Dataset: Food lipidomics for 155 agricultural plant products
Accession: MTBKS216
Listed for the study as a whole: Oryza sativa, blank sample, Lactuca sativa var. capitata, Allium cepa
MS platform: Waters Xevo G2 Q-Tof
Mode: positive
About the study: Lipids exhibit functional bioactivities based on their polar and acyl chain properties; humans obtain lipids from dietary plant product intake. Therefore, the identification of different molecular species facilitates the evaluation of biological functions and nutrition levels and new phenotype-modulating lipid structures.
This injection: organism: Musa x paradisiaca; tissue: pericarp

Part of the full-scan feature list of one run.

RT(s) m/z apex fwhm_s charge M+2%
565 797.5251 6.7e2 11 - -
565 183.1474 3.6e2 15 - -
569 1336.2629 1.8e3 8 - -
569 151.1501 8.5e2 15 - -
569 1382.2518 7.8e2 20 - -
571 206.1952 1.8e3 17 - -
571 192.1825 1.6e3 11 - -
571 147.1155 1.5e3 9 - -
571 125.1337 1.1e3 9 - -
571 961.8989 1.0e3 12 - -
571 188.9588 8.3e2 35 - -
571 311.2692 8.3e2 11 - -
571 1318.2599 7.9e2 10 - -
571 244.2154 7.5e2 12 - -
571 287.2707 7.5e2 42 - -
571 133.1021 7.3e2 28 - -
571 234.2311 7.0e2 21 - -
573 206.1990 1.5e3 11 - -
573 273.2566 1.1e3 27 - -
573 255.2109 1.0e3 12 - -
573 423.6194 9.9e2 9 - -
573 354.3259 9.6e2 8 - -
573 272.2423 9.4e2 14 - -
573 737.6904 8.7e2 19 1 -
573 179.1761 7.8e2 10 - -
573 427.3764 7.8e2 36 - -
573 107.0863 7.3e2 12 - -
573 173.1292 6.0e2 20 - -
573 221.2235 4.2e2 15 - -
573 513.4956 4.1e2 16 - -
573 203.1440 3.7e2 15 - -
573 219.1747 3.4e2 31 - -
575 386.3974 1.5e3 14 - -
575 664.7042 1.0e3 11 - -
575 1405.3176 9.7e2 12 - -
575 260.2453 5.8e2 15 - -
577 813.5555 9.6e2 12 - -
577 962.8904 7.4e2 10 - -
577 1408.2909 5.5e2 15 - -
577 1412.3189 3.1e2 13 - -
